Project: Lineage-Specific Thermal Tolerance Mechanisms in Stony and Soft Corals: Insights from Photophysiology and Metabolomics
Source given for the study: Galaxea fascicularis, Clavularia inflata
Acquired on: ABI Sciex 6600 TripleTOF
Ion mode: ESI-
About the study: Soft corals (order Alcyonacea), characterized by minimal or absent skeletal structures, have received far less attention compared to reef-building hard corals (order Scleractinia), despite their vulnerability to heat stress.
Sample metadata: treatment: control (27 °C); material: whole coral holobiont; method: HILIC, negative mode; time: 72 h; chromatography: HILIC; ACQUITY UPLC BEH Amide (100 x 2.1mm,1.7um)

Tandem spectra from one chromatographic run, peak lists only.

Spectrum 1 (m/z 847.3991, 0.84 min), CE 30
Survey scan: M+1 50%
peak(78.919, 100) peak(751.544, 9) peak(753.555, 14)

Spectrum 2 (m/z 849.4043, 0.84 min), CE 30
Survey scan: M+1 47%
peak(78.919, 99) peak(80.917, 100) peak(753.566, 19) peak(849.410, 3)

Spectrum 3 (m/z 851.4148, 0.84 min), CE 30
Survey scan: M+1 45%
peak(78.919, 31) peak(80.917, 100)

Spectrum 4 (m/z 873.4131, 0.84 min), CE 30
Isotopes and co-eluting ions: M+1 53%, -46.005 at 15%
peak(78.919, 100) peak(779.582, 4)

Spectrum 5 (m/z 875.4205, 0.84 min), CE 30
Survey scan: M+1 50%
peak(78.919, 100) peak(80.917, 74) peak(779.578, 5) peak(781.594, 5) peak(875.420, 5)

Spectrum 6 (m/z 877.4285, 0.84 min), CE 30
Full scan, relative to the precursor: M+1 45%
peak(78.919, 20) peak(80.917, 100) peak(781.590, 7) peak(877.434, 4)

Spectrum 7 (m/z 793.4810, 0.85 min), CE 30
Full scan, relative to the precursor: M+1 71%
peak(78.918, 5) peak(253.093, 9) peak(273.185, 19) peak(301.217, 100) peak(491.267, 5) peak(537.303, 6) peak(537.320, 9)

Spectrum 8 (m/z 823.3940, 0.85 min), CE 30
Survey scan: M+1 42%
peak(78.919, 100) peak(80.916, 24) peak(729.570, 11)

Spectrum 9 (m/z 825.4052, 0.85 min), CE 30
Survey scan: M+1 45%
peak(78.919, 100) peak(80.916, 55) peak(751.546, 6) peak(825.397, 4)

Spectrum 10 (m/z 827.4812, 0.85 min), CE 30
peak(78.919, 45) peak(80.917, 56) peak(253.090, 15) peak(273.184, 22) peak(275.201, 100) peak(511.288, 23) peak(753.565, 8)

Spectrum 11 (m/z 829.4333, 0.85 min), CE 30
peak(78.918, 13) peak(80.917, 47) peak(249.184, 4) peak(253.089, 4) peak(275.201, 100) peak(276.205, 5) peak(301.220, 8) peak(511.292, 9)

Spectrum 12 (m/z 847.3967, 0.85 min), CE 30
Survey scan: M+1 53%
peak(78.919, 100) peak(751.545, 11) peak(753.558, 17)

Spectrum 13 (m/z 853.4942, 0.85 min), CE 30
peak(78.919, 33) peak(80.917, 100) peak(253.095, 6) peak(273.188, 9) peak(301.216, 61) peak(537.304, 12) peak(779.581, 3)

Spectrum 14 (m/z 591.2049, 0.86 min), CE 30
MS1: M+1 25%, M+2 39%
peak(78.919, 72) peak(80.917, 100)

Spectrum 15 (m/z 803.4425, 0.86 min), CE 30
peak(78.920, 81) peak(80.918, 100) peak(249.188, 51) peak(251.202, 50) peak(273.180, 11) peak(275.200, 59) peak(487.291, 46) peak(511.290, 25) peak(721.506, 26) peak(723.508, 72) peak(723.584, 7) peak(729.569, 7) peak(752.568, 8) peak(753.552, 60)

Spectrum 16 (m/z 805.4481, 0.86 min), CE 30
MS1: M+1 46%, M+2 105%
peak(78.919, 100) peak(80.917, 28) peak(229.195, 6) peak(251.201, 26) peak(253.094, 7) peak(253.214, 41) peak(273.187, 9) peak(275.202, 28) peak(487.293, 5) peak(489.303, 17) peak(723.523, 17) peak(725.540, 7) peak(731.579, 7) peak(805.452, 19)

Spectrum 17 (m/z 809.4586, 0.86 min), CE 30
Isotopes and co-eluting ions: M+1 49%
peak(78.918, 9) peak(80.917, 100) peak(253.218, 7) peak(255.234, 4) peak(275.200, 4) peak(715.521, 5)

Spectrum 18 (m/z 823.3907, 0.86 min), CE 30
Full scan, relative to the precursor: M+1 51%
peak(78.919, 100) peak(80.917, 24) peak(727.547, 14) peak(729.546, 3) peak(729.572, 4)

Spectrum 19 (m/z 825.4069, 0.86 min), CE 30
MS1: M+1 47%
peak(78.919, 100) peak(80.917, 57) peak(729.559, 7) peak(731.573, 4) peak(731.597, 4) peak(751.509, 4) peak(751.546, 29) peak(825.406, 6)

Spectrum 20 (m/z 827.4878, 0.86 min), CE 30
peak(78.919, 55) peak(80.917, 68) peak(229.196, 4) peak(253.093, 14) peak(273.185, 17) peak(275.201, 100) peak(509.270, 3) peak(511.291, 24) peak(731.561, 4) peak(731.592, 5) peak(753.563, 30)

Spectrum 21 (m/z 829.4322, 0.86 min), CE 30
peak(78.919, 14) peak(80.917, 56) peak(249.188, 4) peak(253.091, 5) peak(275.202, 100) peak(276.204, 4) peak(301.218, 6) peak(511.284, 8) peak(829.436, 3)

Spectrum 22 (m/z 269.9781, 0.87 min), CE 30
peak(78.917, 6) peak(80.917, 100)

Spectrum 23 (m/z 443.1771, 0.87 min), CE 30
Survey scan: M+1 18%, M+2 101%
peak(78.919, 100) peak(80.917, 25)

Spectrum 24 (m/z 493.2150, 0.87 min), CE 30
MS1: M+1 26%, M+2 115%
peak(78.919, 100)

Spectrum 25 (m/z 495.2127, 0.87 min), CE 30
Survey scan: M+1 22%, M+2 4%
peak(78.917, 6) peak(80.917, 100)

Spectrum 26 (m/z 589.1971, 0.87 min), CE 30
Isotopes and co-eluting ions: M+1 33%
peak(78.919, 100)

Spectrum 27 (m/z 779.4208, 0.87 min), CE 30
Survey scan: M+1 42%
peak(78.919, 100) peak(303.222, 10) peak(303.238, 5) peak(304.233, 19)

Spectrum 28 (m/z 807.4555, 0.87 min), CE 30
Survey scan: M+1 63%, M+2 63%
peak(78.919, 100) peak(80.916, 66) peak(253.214, 24) peak(275.196, 20) peak(275.214, 4) peak(489.301, 6) peak(725.508, 19) peak(725.545, 12) peak(747.503, 6) peak(750.542, 6) peak(779.505, 4) peak(779.534, 16)

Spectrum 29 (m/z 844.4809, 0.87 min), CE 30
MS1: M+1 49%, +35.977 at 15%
peak(750.546, 100) peak(844.473, 6) peak(844.492, 4)

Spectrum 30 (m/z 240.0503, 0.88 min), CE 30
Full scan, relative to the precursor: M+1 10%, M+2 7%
peak(65.998, 72) peak(78.921, 32) peak(80.917, 100) peak(98.025, 45)

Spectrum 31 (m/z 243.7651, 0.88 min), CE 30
peak(78.919, 40) peak(80.916, 85) peak(162.842, 14) peak(162.856, 47) peak(164.847, 100)

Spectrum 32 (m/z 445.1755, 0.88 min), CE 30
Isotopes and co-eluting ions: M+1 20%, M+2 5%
peak(78.918, 13) peak(80.917, 100)

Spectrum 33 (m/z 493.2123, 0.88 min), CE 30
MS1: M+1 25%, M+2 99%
peak(78.919, 100)

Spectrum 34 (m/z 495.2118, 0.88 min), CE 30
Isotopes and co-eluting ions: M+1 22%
peak(78.920, 4) peak(80.917, 100)

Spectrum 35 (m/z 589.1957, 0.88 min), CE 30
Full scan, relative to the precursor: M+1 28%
peak(78.919, 100)

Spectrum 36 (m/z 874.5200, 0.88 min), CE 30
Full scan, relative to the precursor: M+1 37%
peak(78.919, 7) peak(778.573, 59) peak(780.591, 100) peak(780.663, 4) peak(874.532, 27)

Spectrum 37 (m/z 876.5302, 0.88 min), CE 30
peak(78.918, 7) peak(80.917, 7) peak(780.591, 100) peak(782.600, 15) peak(876.536, 39)

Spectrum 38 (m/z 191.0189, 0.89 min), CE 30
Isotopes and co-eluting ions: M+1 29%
peak(78.675, 4) peak(78.919, 100)

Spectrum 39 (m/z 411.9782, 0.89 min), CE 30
peak(72.994, 58) peak(78.917, 100) peak(80.916, 86) peak(172.992, 74) peak(248.975, 71) peak(275.168, 19) peak(293.180, 58) peak(349.277, 42)

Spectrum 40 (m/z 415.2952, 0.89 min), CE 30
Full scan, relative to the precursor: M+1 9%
peak(78.919, 92) peak(80.917, 100) peak(211.138, 14) peak(241.170, 14) peak(242.187, 15) peak(256.169, 18) peak(266.186, 16) peak(294.176, 28) peak(295.181, 40) peak(322.246, 15) peak(323.249, 35) peak(326.205, 33) peak(327.202, 69) peak(347.252, 22)

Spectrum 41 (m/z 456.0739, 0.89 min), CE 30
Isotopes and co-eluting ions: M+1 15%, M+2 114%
peak(78.919, 100) peak(80.916, 6) peak(126.056, 79) peak(205.055, 4) peak(251.109, 6) peak(332.145, 3) peak(332.165, 4)

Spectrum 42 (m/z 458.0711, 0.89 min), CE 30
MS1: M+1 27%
peak(78.917, 3) peak(80.916, 80) peak(126.055, 100) peak(251.093, 5) peak(258.123, 3) peak(286.114, 11) peak(332.176, 8)

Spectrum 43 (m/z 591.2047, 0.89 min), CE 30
peak(78.919, 71) peak(80.917, 100)

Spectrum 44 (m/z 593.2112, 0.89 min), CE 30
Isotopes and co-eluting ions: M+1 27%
peak(78.918, 8) peak(80.917, 100) peak(413.295, 4)

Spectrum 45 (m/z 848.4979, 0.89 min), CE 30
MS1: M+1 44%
peak(78.919, 4) peak(752.558, 100) peak(754.571, 23) peak(848.503, 15)

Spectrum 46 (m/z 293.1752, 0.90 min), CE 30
peak(78.919, 14) peak(79.961, 19) peak(96.962, 31) peak(124.008, 12) peak(136.052, 19) peak(275.157, 84) peak(293.179, 100)

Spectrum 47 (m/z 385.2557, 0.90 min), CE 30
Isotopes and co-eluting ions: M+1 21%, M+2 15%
peak(78.920, 19) peak(80.917, 19) peak(139.116, 30) peak(211.131, 15) peak(213.152, 22) peak(221.154, 22) peak(253.186, 20) peak(265.141, 100) peak(293.214, 42) peak(297.171, 99) peak(305.207, 22) peak(347.253, 34) peak(349.267, 16) peak(365.276, 16)

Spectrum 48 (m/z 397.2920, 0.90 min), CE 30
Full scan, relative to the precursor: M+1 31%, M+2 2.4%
peak(78.919, 8) peak(80.917, 8) peak(347.259, 100) peak(365.269, 14)

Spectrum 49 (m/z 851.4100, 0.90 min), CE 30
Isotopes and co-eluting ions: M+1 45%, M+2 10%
peak(78.920, 20) peak(80.917, 100) peak(293.178, 7) peak(321.243, 13) peak(325.195, 13) peak(325.221, 6) peak(345.237, 4) peak(754.577, 15) peak(755.575, 94) peak(755.604, 6) peak(757.589, 39) peak(777.558, 6) peak(777.581, 10) peak(851.411, 6)

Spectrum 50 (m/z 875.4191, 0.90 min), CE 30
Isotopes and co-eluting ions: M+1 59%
peak(78.919, 14) peak(80.917, 11) peak(779.573, 32) peak(779.603, 10) peak(781.595, 100)

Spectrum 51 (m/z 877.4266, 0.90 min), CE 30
peak(78.919, 3) peak(80.917, 18) peak(781.593, 100) peak(783.558, 4) peak(783.599, 8)

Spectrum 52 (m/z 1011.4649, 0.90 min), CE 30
peak(78.919, 9) peak(80.917, 2) peak(781.595, 2) peak(783.618, 2) peak(877.522, 1) peak(877.567, 2) peak(1011.473, 100)

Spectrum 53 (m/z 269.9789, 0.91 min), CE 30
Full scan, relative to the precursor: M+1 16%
peak(78.921, 6) peak(80.918, 100)

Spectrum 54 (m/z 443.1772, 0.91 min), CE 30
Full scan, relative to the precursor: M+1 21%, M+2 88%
peak(78.919, 100) peak(80.917, 20)

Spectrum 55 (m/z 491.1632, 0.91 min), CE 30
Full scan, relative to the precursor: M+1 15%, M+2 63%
peak(78.919, 100) peak(80.917, 6)

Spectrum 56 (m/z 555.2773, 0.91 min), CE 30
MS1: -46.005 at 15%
peak(225.008, 1) peak(555.285, 100)

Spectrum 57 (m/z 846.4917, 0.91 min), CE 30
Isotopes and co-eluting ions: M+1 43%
peak(750.545, 68) peak(752.560, 100) peak(846.497, 20)

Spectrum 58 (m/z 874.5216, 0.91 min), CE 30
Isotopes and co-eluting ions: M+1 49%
peak(78.920, 4) peak(750.544, 4) peak(752.561, 4) peak(778.575, 58) peak(780.589, 100) peak(874.527, 37)

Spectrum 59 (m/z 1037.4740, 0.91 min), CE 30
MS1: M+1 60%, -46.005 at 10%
peak(78.920, 9) peak(80.917, 2) peak(778.572, 2) peak(780.575, 1) peak(780.641, 1) peak(874.522, 1) peak(1034.140, 1) peak(1037.483, 100)

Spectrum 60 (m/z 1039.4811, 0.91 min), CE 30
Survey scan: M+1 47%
peak(78.921, 1) peak(80.917, 9) peak(1037.470, 1) peak(1039.487, 100)

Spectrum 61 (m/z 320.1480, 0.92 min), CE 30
peak(42.001, 6) peak(59.014, 11) peak(65.999, 7) peak(78.919, 100) peak(79.951, 8) peak(80.916, 55) peak(98.024, 23)

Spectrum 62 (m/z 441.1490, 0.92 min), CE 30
peak(78.919, 77) peak(80.916, 100)

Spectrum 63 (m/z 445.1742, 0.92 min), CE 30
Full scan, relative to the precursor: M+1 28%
peak(78.919, 9) peak(80.917, 100)

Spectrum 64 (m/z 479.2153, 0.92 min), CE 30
peak(78.919, 34) peak(80.918, 100) peak(141.013, 8)

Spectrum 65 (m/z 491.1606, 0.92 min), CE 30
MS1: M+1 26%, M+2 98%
peak(78.919, 100) peak(80.915, 4)

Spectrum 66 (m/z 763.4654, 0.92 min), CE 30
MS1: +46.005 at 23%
peak(763.466, 100)

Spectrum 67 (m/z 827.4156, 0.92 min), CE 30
peak(731.584, 10) peak(752.550, 11) peak(753.561, 100) peak(763.474, 6) peak(827.412, 4)

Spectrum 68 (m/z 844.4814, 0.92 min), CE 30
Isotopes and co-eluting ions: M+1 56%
peak(78.918, 3) peak(750.542, 100) peak(844.488, 13)

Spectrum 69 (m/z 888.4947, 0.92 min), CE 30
peak(78.919, 10) peak(750.522, 24) peak(792.508, 4) peak(792.551, 100) peak(794.570, 95) peak(806.593, 3)

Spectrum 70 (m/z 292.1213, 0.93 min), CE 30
peak(79.958, 36) peak(80.920, 43) peak(106.978, 10) peak(124.008, 100)

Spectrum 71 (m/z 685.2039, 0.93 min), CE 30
peak(78.918, 8) peak(561.246, 100) peak(685.211, 29)

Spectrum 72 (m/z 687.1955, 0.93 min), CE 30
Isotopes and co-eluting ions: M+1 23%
peak(80.917, 8) peak(561.248, 100) peak(563.246, 7) peak(687.205, 41)

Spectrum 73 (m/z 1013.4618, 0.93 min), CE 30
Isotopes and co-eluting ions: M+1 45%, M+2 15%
peak(78.918, 3) peak(80.917, 10) peak(1013.471, 100)

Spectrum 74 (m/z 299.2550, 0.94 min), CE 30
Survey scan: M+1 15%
peak(59.015, 5) peak(78.918, 21) peak(80.917, 26) peak(299.259, 100)

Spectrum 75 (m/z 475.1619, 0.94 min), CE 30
peak(78.919, 100) peak(80.917, 20)

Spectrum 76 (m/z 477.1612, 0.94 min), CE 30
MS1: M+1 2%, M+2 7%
peak(78.919, 64) peak(80.918, 100) peak(283.257, 5) peak(284.271, 10) peak(297.169, 8)

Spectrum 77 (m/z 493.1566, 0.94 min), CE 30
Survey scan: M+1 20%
peak(78.920, 59) peak(80.917, 100)

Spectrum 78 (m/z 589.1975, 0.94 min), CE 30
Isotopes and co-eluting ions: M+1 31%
peak(78.919, 100)

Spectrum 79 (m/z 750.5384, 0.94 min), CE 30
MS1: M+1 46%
peak(301.214, 2) peak(303.230, 15) peak(331.260, 1) peak(446.302, 1) peak(464.306, 2) peak(750.540, 100)

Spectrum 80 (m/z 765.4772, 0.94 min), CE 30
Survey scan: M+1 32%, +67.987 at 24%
peak(750.523, 1) peak(750.551, 2) peak(765.482, 100)

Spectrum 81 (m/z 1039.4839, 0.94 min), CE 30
peak(78.919, 1) peak(80.917, 9) peak(752.560, 3) peak(826.603, 1) peak(1036.209, 1) peak(1039.483, 100)

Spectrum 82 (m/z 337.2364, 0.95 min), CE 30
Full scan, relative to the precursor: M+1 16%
peak(80.916, 7) peak(275.235, 4) peak(319.225, 100) peak(337.240, 13)

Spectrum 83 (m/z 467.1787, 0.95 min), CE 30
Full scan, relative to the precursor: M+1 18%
peak(78.917, 6) peak(80.917, 100) peak(195.136, 3) peak(255.232, 4)

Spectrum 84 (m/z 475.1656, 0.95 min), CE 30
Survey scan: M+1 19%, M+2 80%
peak(78.918, 100) peak(80.917, 30)

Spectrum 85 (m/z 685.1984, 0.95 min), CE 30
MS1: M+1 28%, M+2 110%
peak(78.919, 12) peak(561.251, 100) peak(685.201, 47)

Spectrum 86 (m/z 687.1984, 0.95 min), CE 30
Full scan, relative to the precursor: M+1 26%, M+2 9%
peak(80.917, 12) peak(561.248, 100) peak(563.247, 10) peak(687.197, 64)

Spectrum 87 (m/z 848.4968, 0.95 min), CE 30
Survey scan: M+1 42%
peak(752.559, 100) peak(754.569, 29) peak(848.503, 17)

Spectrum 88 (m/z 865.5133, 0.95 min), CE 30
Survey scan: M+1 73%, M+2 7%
peak(80.918, 1) peak(752.558, 5) peak(754.561, 2) peak(769.510, 1) peak(769.556, 4) peak(771.542, 2) peak(771.575, 3) peak(791.507, 1) peak(791.536, 6) peak(848.498, 1) peak(865.514, 100)

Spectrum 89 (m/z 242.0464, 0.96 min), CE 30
peak(41.999, 4) peak(61.988, 100) peak(78.918, 89) peak(79.959, 24) peak(80.918, 63) peak(106.982, 9) peak(124.006, 91) peak(147.034, 15) peak(162.853, 39)

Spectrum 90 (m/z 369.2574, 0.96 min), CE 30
peak(78.918, 5) peak(80.917, 3) peak(319.226, 100) peak(337.238, 13)

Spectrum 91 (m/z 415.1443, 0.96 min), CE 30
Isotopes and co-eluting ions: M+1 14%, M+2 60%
peak(78.919, 100) peak(80.917, 55) peak(354.028, 3)
